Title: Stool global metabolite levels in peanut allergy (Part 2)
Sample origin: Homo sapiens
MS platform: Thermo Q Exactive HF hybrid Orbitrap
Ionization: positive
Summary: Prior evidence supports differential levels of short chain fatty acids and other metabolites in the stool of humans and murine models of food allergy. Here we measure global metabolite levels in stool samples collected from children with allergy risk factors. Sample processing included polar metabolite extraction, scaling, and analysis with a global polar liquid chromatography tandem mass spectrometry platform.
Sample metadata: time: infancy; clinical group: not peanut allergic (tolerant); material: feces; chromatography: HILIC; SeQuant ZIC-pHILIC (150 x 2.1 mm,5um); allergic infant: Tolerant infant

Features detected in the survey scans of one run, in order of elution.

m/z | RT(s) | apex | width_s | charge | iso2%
207.160 | 9 | 1.7e5 | 6 | - | -
146.118 | 9 | 1.5e5 | 6 | - | -
195.123 | 9 | 1.1e5 | 9 | - | -
144.102 | 9 | 1.1e5 | 12 | - | -
75.101 | 9 | 9.6e4 | 4 | - | -
171.149 | 11 | 6.1e5 | 153 | - | -
168.123 | 11 | 1.9e5 | 10 | - | -
151.097 | 11 | 1.5e5 | 10 | - | -
235.244 | 11 | 1.3e5 | 8 | - | -
123.056 | 14 | 2.1e5 | 9 | - | -
128.071 | 16 | 1.9e5 | 26 | - | -
79.022 | 17 | 1.0e5 | 15 | - | -
86.061 | 18 | 9.6e4 | 31 | - | -
139.018 | 33 | 1.2e5 | 22 | - | -
130.087 | 56 | 1.3e5 | 68 | - | -
338.342 | 73 | 1.2e5 | 13 | - | -
146.981 | 96 | 6.4e5 | 150 | - | -
168.946 | 106 | 6.2e5 | 139 | - | -
338.342 | 106 | 1.5e5 | 38 | - | -
152.128 | 125 | 4.4e5 | 114 | - | -
163.133 | 125 | 3.5e5 | 153 | 1 | -
81.054 | 125 | 2.8e5 | 118 | - | -
338.340 | 125 | 1.7e5 | 121 | - | -
89.108 | 126 | 4.6e5 | 149 | - | -
139.018 | 144 | 2.1e5 | 119 | - | -
338.341 | 147 | 1.5e5 | 35 | - | -
171.113 | 153 | 6.1e5 | 154 | 1 | -
164.067 | 153 | 1.3e5 | 125 | 1 | 11
180.160 | 153 | 1.2e5 | 153 | - | -
234.078 | 154 | 3.7e5 | 22 | 1 | 3
139.018 | 160 | 1.2e5 | 7 | - | -
338.343 | 167 | 1.2e5 | 18 | - | -
297.279 | 169 | 5.9e5 | 13 | 1 | -
300.199 | 169 | 2.3e5 | 15 | 2 | -
452.321 | 171 | 1.1e5 | 13 | - | -
332.316 | 172 | 2.4e5 | 13 | 1 | -
219.175 | 172 | 1.3e5 | 16 | - | -
300.260 | 172 | 1.3e5 | 19 | - | -
342.263 | 172 | 1.2e5 | 16 | - | -
315.288 | 172 | 1.2e5 | 15 | - | -
256.850 | 172 | 1.2e5 | 12 | - | -
372.276 | 172 | 1.1e5 | 37 | - | -
330.298 | 172 | 1.1e5 | 13 | - | -
328.320 | 172 | 1.0e5 | 16 | - | -
393.285 | 173 | 4.0e5 | 16 | 1 | -
305.249 | 173 | 1.9e5 | 19 | - | -
263.236 | 173 | 1.6e5 | 17 | - | -
333.203 | 173 | 1.5e5 | 16 | - | -
452.324 | 173 | 1.4e5 | 17 | 1 | -
284.296 | 173 | 1.3e5 | 16 | - | -
309.244 | 173 | 1.3e5 | 19 | - | -
323.220 | 173 | 1.2e5 | 19 | - | -
344.278 | 173 | 1.2e5 | 14 | - | -
376.210 | 173 | 1.2e5 | 10 | - | -
327.235 | 173 | 1.2e5 | 21 | - | -
288.254 | 173 | 1.1e5 | 10 | - | -
286.239 | 173 | 1.0e5 | 16 | - | -
356.278 | 173 | 1.0e5 | 21 | - | -
393.288 | 175 | 4.1e5 | 16 | 1 | -
276.216 | 175 | 2.2e5 | 22 | - | -
105.070 | 175 | 2.1e5 | 15 | - | -
351.179 | 175 | 2.0e5 | 14 | - | -
263.238 | 175 | 2.0e5 | 16 | - | -
305.247 | 175 | 1.5e5 | 19 | - | -
358.260 | 175 | 1.5e5 | 19 | - | -
344.281 | 175 | 1.5e5 | 14 | - | -
249.186 | 175 | 1.5e5 | 23 | - | -
325.237 | 175 | 1.5e5 | 16 | - | -
372.273 | 175 | 1.5e5 | 17 | - | -
351.251 | 175 | 1.5e5 | 17 | - | -
357.171 | 175 | 1.4e5 | 14 | - | -
534.350 | 175 | 1.4e5 | 11 | 1 | -
179.143 | 175 | 1.3e5 | 25 | - | -
402.283 | 175 | 1.3e5 | 17 | - | -
358.130 | 175 | 1.2e5 | 10 | - | -
276.203 | 175 | 1.2e5 | 15 | - | -
342.265 | 175 | 1.2e5 | 10 | - | -
243.195 | 175 | 1.1e5 | 14 | - | -
327.010 | 175 | 1.1e5 | 14 | - | -
360.277 | 175 | 1.1e5 | 17 | - | -
356.242 | 175 | 1.1e5 | 17 | - | -
392.206 | 175 | 1.0e5 | 20 | - | -
307.217 | 175 | 1.0e5 | 9 | - | -
271.228 | 175 | 9.6e4 | 16 | - | -
213.149 | 178 | 2.9e5 | 21 | - | -
272.201 | 178 | 2.8e5 | 12 | - | -
193.086 | 178 | 2.7e5 | 33 | - | -
325.200 | 178 | 2.3e5 | 26 | - | -
301.214 | 178 | 2.3e5 | 17 | 1 | -
362.195 | 178 | 2.1e5 | 16 | 1 | -
195.102 | 178 | 2.0e5 | 14 | - | -
362.198 | 178 | 1.9e5 | 14 | 1 | -
534.344 | 178 | 1.8e5 | 16 | 1 | -
165.091 | 178 | 1.8e5 | 22 | - | -
294.172 | 178 | 1.5e5 | 12 | - | -
265.179 | 178 | 1.4e5 | 15 | - | -
368.205 | 178 | 1.4e5 | 12 | - | -
267.124 | 178 | 1.4e5 | 30 | - | -
155.107 | 178 | 1.3e5 | 33 | - | -
404.303 | 178 | 1.3e5 | 16 | - | -
289.179 | 178 | 1.3e5 | 17 | - | -
267.195 | 178 | 1.2e5 | 16 | - | -
243.196 | 178 | 1.2e5 | 12 | - | -
321.242 | 178 | 1.1e5 | 20 | - | -
357.168 | 178 | 1.1e5 | 21 | - | -
133.102 | 178 | 9.8e4 | 39 | - | -
376.214 | 178 | 9.8e4 | 19 | - | -
310.236 | 178 | 9.7e4 | 14 | - | -
307.191 | 179 | 5.3e5 | 18 | 1 | -
319.228 | 179 | 4.5e5 | 14 | 1 | -
325.202 | 179 | 4.0e5 | 14 | - | -
195.138 | 179 | 3.6e5 | 22 | - | -
177.055 | 179 | 3.5e5 | 10 | - | -
253.180 | 179 | 3.4e5 | 12 | - | -
300.290 | 179 | 2.8e5 | 14 | - | -
269.212 | 179 | 2.7e5 | 15 | - | -
109.102 | 179 | 2.6e5 | 23 | - | -
301.217 | 179 | 2.4e5 | 20 | 1 | -
337.237 | 179 | 2.3e5 | 23 | - | -
289.181 | 179 | 2.1e5 | 17 | - | -
304.249 | 179 | 2.1e5 | 13 | - | -
335.220 | 179 | 2.1e5 | 15 | - | -
149.024 | 179 | 2.1e5 | 18 | - | -
302.233 | 179 | 1.9e5 | 11 | - | -
95.086 | 179 | 1.8e5 | 23 | - | -
339.252 | 179 | 1.6e5 | 15 | - | -
258.207 | 179 | 1.5e5 | 11 | - | -
267.196 | 179 | 1.5e5 | 25 | - | -
324.218 | 179 | 1.5e5 | 14 | - | -
207.102 | 179 | 1.5e5 | 15 | - | -
496.361 | 179 | 1.4e5 | 15 | - | -
358.257 | 179 | 1.4e5 | 17 | - | -
402.288 | 179 | 1.4e5 | 15 | - | -
360.273 | 179 | 1.4e5 | 16 | - | -
354.263 | 179 | 1.4e5 | 14 | - | -
351.254 | 179 | 1.4e5 | 17 | - | -
310.239 | 179 | 1.4e5 | 14 | - | -
294.244 | 179 | 1.4e5 | 14 | - | -
269.175 | 179 | 1.4e5 | 11 | - | -
368.209 | 179 | 1.4e5 | 11 | - | -
91.055 | 179 | 1.4e5 | 30 | - | -
367.250 | 179 | 1.3e5 | 19 | - | -
151.076 | 179 | 1.3e5 | 18 | - | -
343.229 | 179 | 1.3e5 | 14 | - | -
327.254 | 179 | 1.2e5 | 16 | - | -
274.201 | 179 | 1.2e5 | 14 | - | -
265.181 | 179 | 1.2e5 | 14 | - | -
187.133 | 179 | 1.2e5 | 21 | - | -
369.265 | 179 | 1.2e5 | 22 | - | -
236.113 | 179 | 1.2e5 | 9 | - | -
333.206 | 179 | 1.2e5 | 17 | - | -
151.112 | 179 | 1.2e5 | 40 | - | -
121.102 | 179 | 1.1e5 | 33 | - | -
286.237 | 179 | 1.1e5 | 13 | - | -
414.287 | 179 | 1.1e5 | 16 | - | -
323.223 | 179 | 1.1e5 | 20 | - | -
139.112 | 179 | 1.0e5 | 18 | - | -
295.192 | 179 | 1.0e5 | 23 | - | -
273.205 | 179 | 9.8e4 | 14 | - | -
370.261 | 179 | 9.8e4 | 21 | - | -
316.212 | 181 | 3.9e5 | 7 | 1 | -
304.247 | 181 | 2.4e5 | 15 | - | -
331.218 | 181 | 2.4e5 | 15 | - | -
388.182 | 181 | 2.3e5 | 14 | - | -
210.135 | 181 | 2.1e5 | 8 | - | -
351.182 | 181 | 2.0e5 | 14 | - | -
329.216 | 181 | 1.9e5 | 15 | - | -
345.245 | 181 | 1.9e5 | 16 | - | -
239.165 | 181 | 1.9e5 | 45 | - | -
209.154 | 181 | 1.5e5 | 23 | - | -
249.184 | 181 | 1.3e5 | 25 | - | -
118.066 | 181 | 1.3e5 | 20 | - | -
308.222 | 181 | 1.3e5 | 16 | - | -
149.133 | 181 | 1.2e5 | 23 | - | -
283.192 | 181 | 1.2e5 | 10 | - | -
267.122 | 181 | 1.2e5 | 17 | - | -
285.205 | 181 | 1.1e5 | 14 | - | -
169.123 | 181 | 1.1e5 | 35 | - | -
227.165 | 181 | 1.1e5 | 44 | - | -
442.319 | 181 | 1.0e5 | 28 | 1 | -
354.265 | 181 | 1.0e5 | 28 | - | -
496.367 | 181 | 9.7e4 | 30 | - | -
286.201 | 181 | 9.6e4 | 16 | - | -
329.232 | 183 | 3.8e5 | 16 | - | -
294.170 | 183 | 1.7e5 | 15 | - | -
258.206 | 183 | 1.5e5 | 15 | - | -
274.202 | 183 | 1.4e5 | 14 | - | -
378.193 | 183 | 1.1e5 | 12 | - | -
656.386 | 183 | 1.1e5 | 18 | - | -
318.271 | 183 | 1.0e5 | 20 | - | -
246.149 | 183 | 1.0e5 | 18 | - | -
358.223 | 183 | 9.9e4 | 41 | - | -
308.223 | 183 | 9.7e4 | 11 | - | -
206.067 | 185 | 5.6e5 | 11 | - | -
256.170 | 185 | 3.3e5 | 13 | - | -
319.190 | 185 | 2.8e5 | 15 | 1 | -
207.138 | 185 | 1.6e5 | 22 | - | -
251.165 | 185 | 1.4e5 | 28 | - | -
194.140 | 185 | 1.4e5 | 9 | - | -
329.213 | 185 | 1.3e5 | 23 | - | -
215.165 | 185 | 1.3e5 | 16 | - | -
295.182 | 185 | 9.9e4 | 14 | - | -
116.053 | 186 | 5.5e5 | 14 | - | -
478.301 | 186 | 3.1e5 | 20 | 1 | -
316.213 | 186 | 2.8e5 | 16 | - | -
299.259 | 186 | 1.8e5 | 6 | - | -
223.170 | 186 | 1.7e5 | 28 | - | -
276.218 | 186 | 1.5e5 | 15 | - | -
183.078 | 186 | 1.1e5 | 7 | - | -
218.067 | 186 | 1.1e5 | 11 | - | -
187.133 | 186 | 1.1e5 | 26 | - | -
237.186 | 186 | 9.7e4 | 25 | - | -
329.234 | 187 | 3.3e5 | 9 | - | -
306.205 | 187 | 3.2e5 | 17 | - | -
245.157 | 187 | 2.8e5 | 14 | - | -
309.135 | 187 | 2.0e5 | 11 | - | -
250.145 | 187 | 1.8e5 | 19 | - | -
225.149 | 187 | 1.8e5 | 18 | - | -
243.141 | 187 | 1.5e5 | 15 | - | -
370.203 | 187 | 1.3e5 | 16 | - | -
358.268 | 187 | 1.3e5 | 13 | - | -
224.186 | 187 | 1.2e5 | 16 | - | -
237.149 | 187 | 1.2e5 | 20 | - | -
163.112 | 187 | 1.2e5 | 18 | - | -
358.272 | 187 | 1.1e5 | 16 | - | -
326.159 | 187 | 1.1e5 | 15 | - | -
259.201 | 187 | 1.0e5 | 9 | - | -
255.159 | 187 | 1.0e5 | 17 | - | -
325.106 | 187 | 1.0e5 | 13 | - | -
249.148 | 189 | 3.1e5 | 16 | - | -
478.298 | 189 | 2.6e5 | 23 | - | -
258.150 | 189 | 2.2e5 | 14 | - | -
88.022 | 189 | 2.0e5 | 17 | - | -
243.159 | 189 | 1.8e5 | 16 | - | -
243.128 | 189 | 1.7e5 | 18 | - | -
294.138 | 189 | 1.3e5 | 12 | - | -
378.238 | 189 | 1.1e5 | 13 | - | -
249.149 | 190 | 3.6e5 | 12 | - | -
306.208 | 190 | 2.9e5 | 19 | - | -
202.123 | 190 | 2.6e5 | 11 | - | -
286.144 | 190 | 2.6e5 | 26 | - | -
245.187 | 190 | 2.3e5 | 12 | - | -
241.180 | 190 | 2.1e5 | 22 | - | -
220.046 | 190 | 1.8e5 | 12 | - | -
325.109 | 190 | 1.8e5 | 14 | - | -
260.186 | 190 | 1.7e5 | 19 | - | -
250.143 | 190 | 1.6e5 | 21 | - | -
283.190 | 190 | 1.6e5 | 32 | - | -
309.181 | 190 | 1.6e5 | 17 | - | -
305.213 | 190 | 1.5e5 | 16 | - | -
370.207 | 190 | 1.4e5 | 17 | - | -
305.210 | 190 | 1.3e5 | 11 | - | -
304.192 | 190 | 1.3e5 | 16 | - | -
319.165 | 190 | 1.3e5 | 13 | - | -
253.181 | 190 | 1.3e5 | 17 | - | -
606.377 | 190 | 1.2e5 | 18 | - | -
304.189 | 190 | 1.1e5 | 26 | - | -
353.234 | 190 | 1.1e5 | 28 | - | -
252.122 | 190 | 1.0e5 | 13 | - | -
495.331 | 190 | 9.8e4 | 32 | - | -
628.884 | 190 | 9.6e4 | 26 | - | -
190.090 | 192 | 5.7e5 | 12 | - | -
302.176 | 192 | 5.7e5 | 19 | 1 | -
178.036 | 192 | 5.0e5 | 10 | - | -
279.120 | 192 | 4.9e5 | 13 | - | -
211.133 | 192 | 4.0e5 | 13 | - | -
216.160 | 192 | 3.7e5 | 12 | - | -
287.198 | 192 | 2.9e5 | 16 | - | -
420.226 | 192 | 2.7e5 | 13 | - | -
239.164 | 192 | 2.0e5 | 22 | - | -
409.313 | 192 | 1.8e5 | 20 | - | -
309.182 | 192 | 1.7e5 | 15 | - | -
672.410 | 192 | 1.6e5 | 16 | 2 | -
173.118 | 192 | 1.4e5 | 33 | - | -
694.422 | 192 | 1.3e5 | 26 | 2 | -
716.435 | 192 | 1.2e5 | 19 | 2 | -
193.123 | 192 | 1.2e5 | 28 | - | -
207.160 | 192 | 1.1e5 | 26 | - | -
333.262 | 192 | 1.1e5 | 22 | - | -
211.097 | 192 | 1.1e5 | 10 | - | -
421.258 | 192 | 1.1e5 | 32 | - | -
368.191 | 192 | 1.0e5 | 17 | - | -
302.174 | 194 | 4.7e5 | 19 | 1 | -
589.302 | 194 | 4.1e5 | 12 | 1 | -
344.256 | 194 | 3.3e5 | 13 | - | -
187.144 | 194 | 3.3e5 | 12 | - | -
287.195 | 194 | 1.7e5 | 14 | - | -
392.286 | 194 | 1.7e5 | 20 | - | -
148.080 | 194 | 1.5e5 | 16 | - | -
331.246 | 194 | 1.5e5 | 23 | - | -
582.346 | 194 | 1.3e5 | 20 | - | -
289.213 | 194 | 1.3e5 | 13 | - | -
194.067 | 194 | 1.2e5 | 10 | - | -
652.412 | 194 | 1.1e5 | 10 | - | -
562.348 | 194 | 9.8e4 | 18 | - | -
349.178 | 195 | 4.4e5 | 16 | 1 | -
344.253 | 195 | 3.7e5 | 15 | - | -
382.131 | 195 | 2.2e5 | 15 | - | -
240.180 | 195 | 1.9e5 | 10 | - | -
420.230 | 195 | 1.7e5 | 16 | - | -
313.156 | 195 | 1.7e5 | 16 | - | -
349.276 | 195 | 1.6e5 | 12 | - | -
368.187 | 195 | 1.3e5 | 15 | - | -
648.380 | 195 | 1.2e5 | 17 | - | -
372.259 | 195 | 1.2e5 | 10 | - | -
234.116 | 195 | 1.1e5 | 22 | - | -
252.124 | 195 | 1.1e5 | 10 | - | -
692.404 | 195 | 9.9e4 | 16 | - | -
285.207 | 195 | 9.8e4 | 25 | - | -
213.104 | 195 | 9.7e4 | 9 | - | -
276.160 | 197 | 5.8e5 | 13 | 1 | -
349.180 | 197 | 4.4e5 | 15 | 1 | -
238.107 | 197 | 3.2e5 | 10 | - | -
520.332 | 197 | 3.0e5 | 14 | - | -
219.116 | 197 | 2.5e5 | 13 | - | -
564.358 | 197 | 2.4e5 | 15 | - | -
215.096 | 197 | 2.3e5 | 12 | - | -
166.087 | 197 | 2.2e5 | 38 | - | -
608.384 | 197 | 1.9e5 | 15 | - | -
331.249 | 197 | 1.9e5 | 17 | - | -
297.077 | 197 | 1.7e5 | 10 | - | -
604.357 | 197 | 1.7e5 | 14 | - | -
333.265 | 197 | 1.7e5 | 16 | - | -
382.134 | 197 | 1.6e5 | 12 | - | -
584.358 | 197 | 1.5e5 | 18 | 2 | -
217.101 | 197 | 1.3e5 | 14 | - | -
582.353 | 197 | 1.1e5 | 10 | - | -
251.164 | 197 | 1.1e5 | 27 | - | -
353.230 | 197 | 9.8e4 | 30 | - | -
352.122 | 197 | 9.8e4 | 12 | - | -
244.154 | 197 | 9.7e4 | 7 | - | -
120.081 | 199 | 5.6e5 | 12 | - | -
311.223 | 199 | 3.1e5 | 22 | - | -
650.393 | 199 | 2.0e5 | 18 | - | -
221.154 | 199 | 1.8e5 | 34 | - | -
478.192 | 199 | 1.4e5 | 14 | - | -
606.367 | 199 | 1.4e5 | 21 | 2 | -
560.328 | 199 | 1.4e5 | 14 | - | -
295.114 | 199 | 1.2e5 | 10 | - | -
297.075 | 199 | 1.2e5 | 13 | - | -
328.231 | 199 | 1.2e5 | 10 | - | -
362.211 | 199 | 1.1e5 | 21 | - | -
416.244 | 199 | 1.1e5 | 23 | - | -
278.258 | 199 | 1.1e5 | 8 | - | -
213.216 | 199 | 1.0e5 | 12 | - | -
248.186 | 199 | 1.0e5 | 22 | - | -
309.207 | 200 | 5.8e5 | 17 | - | -
344.244 | 200 | 5.6e5 | 14 | - | -
476.309 | 200 | 4.8e5 | 11 | 1 | -
327.215 | 200 | 4.1e5 | 14 | - | -
330.237 | 200 | 3.6e5 | 16 | - | -
520.335 | 200 | 3.3e5 | 10 | - | -
303.171 | 200 | 3.2e5 | 17 | 1 | -
322.202 | 200 | 2.4e5 | 13 | - | -
286.145 | 200 | 2.3e5 | 14 | - | -
273.180 | 200 | 2.2e5 | 12 | - | -
422.313 | 200 | 2.1e5 | 10 | 1 | -
360.239 | 200 | 2.0e5 | 32 | - | -
324.083 | 200 | 1.8e5 | 10 | - | -
305.151 | 200 | 1.6e5 | 18 | - | -
672.466 | 200 | 1.6e5 | 5 | - | -
282.072 | 200 | 1.6e5 | 12 | - | -
295.164 | 200 | 1.4e5 | 16 | - | -
247.166 | 200 | 1.3e5 | 13 | - | -
255.159 | 200 | 1.3e5 | 35 | - | -
328.235 | 200 | 1.3e5 | 12 | - | -
347.260 | 200 | 1.2e5 | 28 | - | -
397.214 | 200 | 1.2e5 | 9 | - | -
364.224 | 200 | 1.2e5 | 8 | - | -
377.232 | 200 | 1.2e5 | 25 | - | -
183.102 | 200 | 1.1e5 | 34 | - | -
360.213 | 200 | 1.1e5 | 16 | - | -
376.223 | 200 | 1.0e5 | 23 | - | -
284.208 | 200 | 1.0e5 | 15 | - | -
167.107 | 200 | 9.7e4 | 53 | - | -
375.290 | 202 | 6.1e5 | 15 | 1 | -
264.159 | 202 | 6.1e5 | 13 | 1 | -
327.217 | 202 | 4.0e5 | 23 | - | -
476.305 | 202 | 3.8e5 | 17 | 1 | -
343.294 | 202 | 3.5e5 | 11 | 1 | -
243.170 | 202 | 3.0e5 | 13 | - | -
615.317 | 202 | 3.0e5 | 13 | 1 | -
468.371 | 202 | 2.5e5 | 16 | 1 | -
303.169 | 202 | 2.4e5 | 28 | - | -
86.097 | 202 | 2.3e5 | 12 | - | -
335.161 | 202 | 2.2e5 | 11 | - | -
468.366 | 202 | 2.0e5 | 12 | 1 | -
671.462 | 202 | 2.0e5 | 12 | - | -
273.182 | 202 | 1.8e5 | 14 | - | -
392.314 | 202 | 1.8e5 | 11 | - | -
360.236 | 202 | 1.7e5 | 28 | - | -
422.309 | 202 | 1.5e5 | 12 | - | -
314.217 | 202 | 1.5e5 | 11 | - | -
397.211 | 202 | 1.4e5 | 9 | - | -
628.382 | 202 | 1.4e5 | 26 | - | -
516.300 | 202 | 1.4e5 | 12 | - | -
320.185 | 202 | 1.4e5 | 13 | - | -
362.209 | 202 | 1.4e5 | 10 | - | -
358.245 | 202 | 1.3e5 | 7 | - | -
226.165 | 202 | 1.2e5 | 11 | - | -
